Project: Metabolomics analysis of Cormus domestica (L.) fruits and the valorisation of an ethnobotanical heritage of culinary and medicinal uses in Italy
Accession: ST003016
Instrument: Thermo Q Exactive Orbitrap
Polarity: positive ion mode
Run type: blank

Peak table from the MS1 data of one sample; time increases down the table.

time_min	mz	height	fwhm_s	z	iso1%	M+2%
13.11	300.8690	1.3e6	9	-	-	-
13.11	186.9811	1.1e6	12	-	-	-
13.11	152.0082	1.1e6	8	-	-	-
13.11	190.9894	1.0e6	11	-	-	-
13.11	247.0118	9.3e5	13	-	-	-
13.11	99.9604	7.8e5	11	-	-	-
13.11	366.8587	6.8e5	7	-	-	-
13.11	394.8068	6.1e5	7	-	-	-
13.11	192.9759	5.7e5	3	-	-	-
13.11	209.1145	5.3e5	8	-	-	-
13.11	219.0536	5.0e5	3	-	-	-
13.11	267.1567	4.6e5	3	-	-	-
13.12	161.9605	8.9e5	10	-	-	-
13.12	112.9215	8.9e5	11	-	-	-
13.12	254.9324	8.4e5	11	-	-	-
13.12	146.0026	8.3e5	11	-	-	-
13.12	112.9750	6.9e5	12	-	-	-
13.12	193.0083	5.5e5	8	-	-	-
13.12	114.9739	5.4e5	7	-	-	-
13.12	249.1006	5.2e5	9	-	-	-
13.12	171.0331	4.8e5	4	-	-	-
13.12	318.9086	2.2e6	9	-	-	-
13.12	192.9794	1.3e6	20	-	-	-
13.12	142.9565	6.3e5	2	-	-	-
13.12	380.8752	4.9e5	2	-	-	-
13.12	256.9294	4.8e5	5	-	-	-
13.13	286.9587	1.2e6	11	-	-	-
13.13	339.8983	1.1e6	10	-	-	-
13.13	267.0385	5.8e5	14	-	-	-
13.13	194.9796	5.4e5	9	-	-	-
13.13	103.9779	4.4e5	2	-	-	-
13.13	108.9259	2.0e6	12	-	-	-
13.13	320.9052	1.3e6	9	-	-	-
13.13	923.7445	7.9e5	8	1	58	-
13.13	124.9757	7.6e5	13	-	-	-
13.13	131.9952	6.1e5	13	-	-	-
13.13	365.2657	5.5e5	3	-	-	-
13.13	270.9787	4.8e5	9	-	-	-
13.14	123.9825	2.6e6	14	-	-	-
13.14	286.8824	2.0e6	10	-	-	-
13.14	409.2709	1.8e6	12	-	-	-
13.14	109.9586	1.2e6	12	-	-	-
13.14	89.9608	1.2e6	12	-	-	-
13.14	84.0806	8.5e5	4	-	-	-
13.14	333.0484	5.9e5	8	-	-	-
13.14	130.9793	5.5e5	3	-	-	-
13.14	309.8695	4.8e5	2	-	-	-
13.14	134.9803	4.8e5	2	-	-	-
13.14	320.8537	4.3e5	5	-	-	-
13.14	647.4581	2.4e6	4	1	47	-
13.14	259.0661	1.8e6	16	-	-	-
13.14	685.4134	1.3e6	3	1	36	-
13.14	290.8782	1.0e6	9	-	-	-
13.14	364.8607	7.7e5	9	-	-	-
13.14	280.1622	6.7e5	11	-	-	-
13.14	164.9901	5.6e5	13	-	-	-
13.14	71.9880	4.1e5	5	-	-	-
13.15	317.1146	1.7e6	12	-	-	-
13.15	152.0080	1.1e6	1	-	-	-
13.15	111.0204	9.0e5	11	-	-	-
13.15	205.0858	6.9e5	11	-	-	-
13.15	174.9875	6.9e5	3	-	-	-
13.15	123.0030	6.7e5	9	-	-	-
13.15	372.3184	6.0e5	3	-	-	-
13.15	201.0731	4.0e5	5	-	-	-
13.16	110.9781	1.1e6	12	-	-	-
13.16	123.0802	7.8e5	8	-	-	-
13.16	213.1094	4.9e5	4	-	-	-
13.16	171.0737	4.6e5	3	-	-	-
13.16	193.0833	4.4e5	4	-	-	-
13.16	230.8895	4.4e5	7	-	-	-
13.16	311.2573	4.3e5	3	-	-	-
13.16	187.9749	3.8e5	6	-	-	-
13.16	170.9441	1.6e6	11	-	-	-
13.16	102.0912	1.1e6	49	-	-	-
13.16	322.9045	9.5e5	10	-	-	-
13.16	181.0492	9.1e5	11	-	-	-
13.16	169.9602	6.9e5	11	-	-	-
13.16	113.9765	4.8e5	3	-	-	-
13.16	388.3416	4.3e5	3	-	-	-
13.17	135.0230	2.5e6	7	-	-	-
13.17	585.3546	9.2e5	12	-	-	-
13.17	76.0473	6.9e5	16	-	-	-
13.17	170.0962	6.8e5	85	-	-	-
13.17	217.1432	6.3e5	8	-	-	-
13.17	140.9955	4.4e5	2	-	-	-
13.17	121.0437	1.2e6	7	-	-	-
13.17	182.9020	9.0e5	14	-	-	-
13.17	203.9713	6.4e5	11	-	-	-
13.17	115.0752	5.5e5	4	-	-	-
13.17	192.9757	5.0e5	7	-	-	-
13.18	154.0733	8.6e5	5	-	-	-
13.18	178.9997	8.2e5	17	-	-	-
13.18	121.9824	4.1e5	4	-	-	-
13.18	104.0098	3.8e5	4	-	-	-
13.18	219.0262	1.3e6	12	-	-	-
13.18	142.9563	6.8e5	4	-	-	-
13.18	164.0011	5.3e5	5	-	-	-
13.18	192.9919	4.5e5	3	-	-	-
13.18	161.9855	3.6e5	4	-	-	-
13.19	174.9683	1.2e6	9	-	-	-
13.19	140.9464	7.1e5	3	-	-	-
13.19	171.9587	5.2e5	4	-	-	-
13.19	317.9116	4.2e5	2	-	-	-
13.19	103.9779	4.1e5	4	-	-	-
13.19	74.0680	5.0e5	8	-	-	-
13.20	167.9826	3.8e5	7	-	-	-
13.20	90.0912	3.0e5	1	-	-	-
13.20	140.0680	1.1e6	5	-	-	-
13.20	156.0418	6.3e5	4	-	-	-
13.21	266.0262	3.8e5	3	-	-	-
13.21	169.0484	3.2e5	3	-	-	-
13.21	149.0184	1.6e6	3	-	-	-
13.21	296.9024	6.7e5	7	-	-	-
13.21	116.9917	5.2e5	4	-	-	-
13.21	142.9566	5.2e5	3	-	-	-
13.21	274.9682	4.4e5	3	-	-	-
13.21	262.8781	3.8e5	3	-	-	-
13.21	191.9823	3.2e5	2	-	-	-
13.22	116.9817	1.6e6	3	-	-	-
13.22	292.9075	1.5e6	5	-	-	-
13.22	370.9234	1.4e6	3	-	-	-
13.22	294.9044	1.4e6	6	-	-	-
13.22	320.8688	1.1e6	6	-	-	-
13.22	396.8868	7.9e5	4	-	-	-
13.22	322.8664	7.1e5	3	-	-	-
13.22	374.9192	6.5e5	3	-	-	-
13.22	134.9187	5.1e5	3	-	-	-
13.22	149.9717	4.4e5	6	-	-	-
13.22	106.9998	3.6e5	3	-	-	-
13.22	192.0864	3.5e5	12	-	-	-
13.22	316.8740	9.5e5	5	-	-	-
13.22	398.8852	7.7e5	3	-	-	-
13.22	394.8898	6.8e5	3	-	-	-
13.23	318.8710	1.5e6	3	-	-	-
13.23	235.0096	9.9e5	4	-	-	-
13.23	372.9203	9.6e5	4	-	-	-
13.23	123.0127	6.7e5	3	-	-	-
13.23	225.9995	6.4e5	4	-	-	-
13.23	260.8812	5.2e5	4	-	-	-
13.23	175.9456	4.4e5	4	-	-	-
13.23	386.8958	4.1e5	4	-	-	-
13.23	202.9835	3.9e5	4	-	-	-
13.23	132.9204	1.6e6	4	-	-	-
13.23	312.8759	5.0e5	3	-	-	-
13.23	252.9604	4.9e5	4	-	-	-
13.23	310.8768	4.5e5	4	-	-	-
13.23	90.9865	4.1e5	3	-	-	-
13.23	198.9715	3.4e5	3	-	-	-
13.23	308.8422	3.3e5	1	-	-	-
13.24	166.9456	2.4e6	3	-	-	-
13.24	130.9235	1.7e6	4	-	-	-
13.24	171.9499	1.4e6	3	-	-	-
13.24	173.9470	1.3e6	3	-	-	-
13.24	149.0185	1.0e6	3	-	-	-
13.24	194.9755	1.0e6	6	-	-	-
13.24	168.9424	8.2e5	4	-	-	-
13.24	196.9728	7.4e5	4	-	-	-
13.24	308.8798	6.4e5	3	-	-	-
13.24	141.9208	5.8e5	3	-	-	-
13.24	360.8942	3.8e5	1	-	-	-
13.24	214.9893	2.1e6	3	-	-	-
13.24	166.0020	1.5e6	3	-	-	-
13.24	156.9540	1.4e6	2	-	-	-
13.24	138.9831	1.0e6	4	-	-	-
13.24	238.9559	9.0e5	3	-	-	-
13.24	134.9194	6.3e5	2	-	-	-
13.24	240.9527	5.6e5	3	-	-	-
13.24	247.0159	5.4e5	2	-	-	-
13.24	133.9759	5.1e5	3	-	-	-
13.24	315.8746	4.8e5	3	-	-	-
13.24	319.8695	4.6e5	3	-	-	-
13.24	284.8756	4.1e5	2	-	-	-
13.24	106.9570	3.6e5	2	-	-	-
13.24	153.9584	3.5e5	2	-	-	-
13.24	242.9517	3.4e5	2	-	-	-
13.24	182.9632	3.3e5	2	-	-	-
13.24	259.8818	3.0e5	2	-	-	-
13.24	314.8742	2.9e5	3	-	-	-
13.25	154.9554	2.6e6	3	-	-	-
13.25	139.9237	6.6e5	4	-	-	-
13.25	230.9616	5.5e5	2	-	-	-
13.25	237.9564	4.8e5	2	-	-	-
13.25	80.9477	4.1e5	1	-	-	-
13.25	165.9562	3.4e5	2	-	-	-
13.25	107.9667	3.2e5	2	-	-	-
13.25	233.1468	9.2e5	3	-	-	-
13.25	161.9502	8.8e5	2	-	-	-
13.25	163.9479	6.1e5	2	-	-	-
13.25	317.8719	5.4e5	3	-	-	-
13.25	122.9293	5.3e5	2	-	-	-
13.25	165.9529	3.0e5	1	-	-	-
13.26	395.8875	3.1e5	3	-	-	-
13.26	127.0744	3.0e5	3	-	-	-
13.27	369.9240	5.6e5	3	-	-	-
13.27	156.9743	4.7e5	7	-	-	-
13.27	119.9797	9.6e5	30	-	-	-
13.27	160.1805	5.4e5	2	-	-	-
13.27	217.0679	3.9e5	12	-	-	-
13.27	124.9594	3.3e5	6	-	-	-
13.27	162.0092	3.1e5	10	-	-	-
13.28	143.9986	2.5e6	10	-	-	-
13.28	293.8771	1.4e6	7	-	-	-
13.28	325.9033	1.4e6	4	-	-	-
13.28	312.9226	1.2e6	5	-	-	-
13.28	176.0246	1.0e6	9	-	-	-
13.28	297.8726	9.7e5	5	-	-	-
13.28	237.8842	8.4e5	6	-	-	-
13.28	247.8799	7.9e5	4	-	-	-
13.28	280.8965	6.4e5	5	-	-	-
13.28	111.9817	5.0e5	10	-	-	-
13.28	163.9119	4.8e5	9	-	-	-
13.28	187.0572	4.0e5	8	-	-	-
13.28	125.9800	3.0e5	7	-	-	-
13.28	327.9006	1.2e6	5	-	-	-
13.28	154.9761	1.2e6	7	-	-	-
13.28	242.8802	1.2e6	6	-	-	-
13.28	244.8783	1.1e6	6	-	-	-
13.28	161.9140	8.8e5	9	-	-	-
13.28	160.9528	6.9e5	21	-	-	-
13.28	190.0038	6.6e5	10	-	-	-
13.28	199.9738	6.1e5	6	-	-	-
13.28	246.8759	4.5e5	6	-	-	-
13.28	259.9531	3.6e5	5	-	-	-
13.29	182.9775	1.7e6	9	-	-	-
13.29	271.9087	1.6e6	7	-	-	-
13.29	310.9244	1.5e6	4	-	-	-
13.29	295.8746	1.4e6	6	-	-	-
13.29	249.8781	7.1e5	4	-	-	-
13.29	301.9368	6.8e5	4	-	-	-
13.29	298.9070	5.7e5	5	-	-	-
13.29	268.9229	4.3e5	5	-	-	-
13.29	314.9205	3.9e5	4	-	-	-
13.29	239.8824	3.7e5	6	-	-	-
13.29	231.0473	3.7e5	12	-	-	-
13.29	324.9038	3.1e5	4	-	-	-
13.29	303.9346	3.0e5	2	-	-	-
13.29	299.8711	2.7e5	2	-	-	-
13.29	273.9687	2.7e5	3	-	-	-
13.29	130.9628	2.1e6	18	-	-	-
13.29	157.9776	1.8e6	19	-	-	-
13.29	156.0419	1.6e6	11	-	-	-
13.29	105.9536	1.4e6	11	-	-	-
13.29	122.9612	6.9e5	8	-	-	-
13.29	278.8984	6.5e5	5	-	-	-
13.29	107.0282	6.4e5	19	-	-	-
13.29	320.9053	4.3e5	4	-	-	-
13.29	289.9877	3.7e5	11	-	-	-
13.29	290.8782	3.5e5	7	-	-	-
13.29	255.8949	3.3e5	9	-	-	-
13.29	201.9721	3.1e5	6	-	-	-
13.29	160.9822	2.8e5	10	-	-	-
13.30	88.9682	1.0e6	30	-	-	-
13.30	253.9329	3.5e5	5	-	-	-
13.30	140.0680	2.2e6	13	-	-	-
13.30	266.9247	8.9e5	6	-	-	-
13.30	296.9091	6.1e5	5	-	-	-
13.30	292.8776	4.2e5	5	-	-	-
13.30	254.9072	4.0e5	7	-	-	-
13.30	182.9948	2.9e5	5	-	-	-
13.31	165.9846	1.3e6	20	-	-	-
13.31	133.9614	6.4e5	23	-	-	-
13.31	236.9067	3.0e5	7	-	-	-
13.31	145.9854	6.5e5	9	-	-	-
13.31	161.0011	4.0e5	16	-	-	-
13.31	171.9928	3.5e5	8	-	-	-
13.31	226.9123	3.2e5	6	-	-	-
13.31	113.9766	2.8e5	13	-	-	-
13.32	159.9616	1.1e6	22	-	-	-
13.32	247.0121	4.2e5	8	-	-	-
13.32	224.9140	4.2e5	6	-	-	-
13.32	113.9798	2.9e5	6	-	-	-
13.32	219.0263	1.2e6	11	-	-	-
13.32	86.9525	9.0e5	22	-	-	-
13.32	171.9428	6.9e5	5	-	-	-
13.32	252.9090	6.0e5	7	-	-	-
13.32	174.9878	5.6e5	1	-	-	-
13.32	278.8883	3.9e5	8	-	-	-
13.33	100.9317	8.1e5	26	-	-	-
13.33	127.0750	3.8e5	5	-	-	-
13.33	182.0233	1.5e6	14	-	-	-
13.33	287.9898	8.6e5	9	-	-	-
13.33	130.9794	3.1e5	12	-	-	-
13.34	157.9633	2.2e6	23	-	-	-
13.34	302.9221	5.1e5	11	-	-	-
13.34	171.0622	2.9e5	22	-	-	-
13.34	199.0573	2.8e5	12	-	-	-
13.34	120.9945	7.1e5	13	-	-	-
13.34	87.9603	3.0e5	18	-	-	-
13.35	184.0896	2.7e5	25	-	-	-
13.36	161.9977	2.7e5	10	-	-	-
13.36	283.9991	2.9e5	20	-	-	-
13.37	160.9898	1.2e6	14	-	-	-
13.37	295.9274	2.9e5	12	-	-	-
13.37	280.9953	1.2e6	23	-	-	-
13.37	143.0336	1.1e6	6	-	-	-
13.37	262.9848	4.9e5	23	-	-	-
13.38	198.0970	2.1e6	34	-	-	-
13.38	284.9998	7.0e5	19	-	-	-
13.38	282.9970	4.0e5	19	-	-	-
13.40	151.0113	4.0e5	10	-	-	-
13.40	149.9972	1.4e6	17	-	-	-
13.40	173.9613	3.6e5	29	-	-	-
13.41	281.9113	2.7e5	19	-	-	-
13.42	115.0388	1.2e6	10	-	-	-
13.42	175.9883	1.7e6	24	-	-	-
13.42	143.0337	1.3e6	4	-	-	-
13.42	127.0751	3.8e5	2	-	-	-
13.42	197.0061	3.7e5	15	-	-	-
13.44	172.0324	1.7e6	29	-	-	-
13.44	191.9718	1.5e6	37	-	-	-
13.44	119.9867	1.2e6	19	-	-	-
13.44	164.9803	8.0e5	30	-	-	-
13.44	164.9770	6.8e5	34	-	-	-
13.44	194.0074	6.8e5	18	-	-	-
13.44	177.9923	5.1e5	23	-	-	-
13.45	171.0333	1.9e6	29	-	-	-
13.45	174.0285	1.5e6	29	1	13	-
13.45	175.0254	1.3e6	28	-	-	-
13.45	251.9728	5.0e5	59	-	-	-
13.46	115.0388	1.3e6	2	-	-	-
13.46	145.9897	2.0e6	34	-	-	-
13.47	250.9714	5.7e5	55	-	-	-
13.47	145.9661	3.0e5	39	-	-	-
13.47	161.9811	1.8e6	34	-	-	-
13.47	168.0078	8.9e5	23	-	-	-
13.47	127.0751	3.7e5	2	-	-	-
13.47	117.9710	3.4e5	39	-	-	-
13.48	143.9988	6.3e5	5	-	-	-
13.48	272.9171	3.6e5	17	-	-	-
13.51	127.0751	4.1e5	4	-	-	-
13.52	143.0337	1.4e6	5	-	-	-
13.53	102.9476	2.7e5	24	-	-	-
13.53	133.9659	3.9e5	35	-	-	-
13.56	179.9917	2.7e5	33	-	-	-
13.58	166.9636	4.7e5	45	-	-	-
13.58	105.9711	3.6e5	45	-	-	-
13.59	122.9738	2.3e6	42	-	-	-
13.59	184.9887	8.3e5	34	-	-	-
13.61	178.9635	8.0e5	44	-	-	-
13.63	127.0751	4.0e5	2	-	-	-
13.64	269.2474	7.7e5	38	-	-	-
13.64	297.2787	7.2e5	29	1	23	-
13.64	241.2160	2.8e5	55	-	-	-
13.67	127.0751	3.6e5	4	-	-	-
13.75	271.2630	1.2e6	60	-	-	-
13.75	299.2944	1.0e6	56	-	-	-
13.79	143.0337	1.6e6	22	-	-	-
13.79	161.9727	3.7e5	40	-	-	-
13.80	205.0680	2.0e6	2	-	-	-
13.90	162.9915	5.5e5	4	-	-	-
13.99	125.9861	1.1e6	3	-	-	-
14.00	143.0338	1.5e6	9	1	7	-
14.01	125.9861	1.0e6	2	-	-	-
14.04	125.9861	1.1e6	2	-	-	-
14.08	219.0264	1.3e6	1	-	-	-
14.08	288.9894	8.4e5	3	-	-	-
14.09	143.0338	1.5e6	4	1	8	-
14.14	143.0338	1.6e6	10	-	-	-
14.14	125.9861	1.1e6	4	-	-	-
14.25	125.9861	1.3e6	5	-	-	-
14.29	125.9861	1.2e6	2	-	-	-
14.31	125.9861	1.3e6	2	-	-	-
14.37	125.9861	1.3e6	3	-	-	-
14.38	219.0264	1.5e6	1	-	-	-
14.38	288.9894	9.7e5	2	-	-	-
14.42	125.9861	1.5e6	3	-	-	-
14.43	205.0680	1.9e6	1	-	-	-
14.45	125.9861	1.5e6	2	-	-	-
14.49	125.9861	1.6e6	2	-	-	-
14.50	205.0680	2.2e6	1	-	-	-
14.50	219.0263	9.3e5	1	-	-	-
14.50	288.9894	6.4e5	1	-	-	-
14.63	125.9861	1.9e6	9	-	-	-
14.77	125.9862	1.9e6	13	-	-	-
14.98	205.0680	1.4e6	1	-	-	-
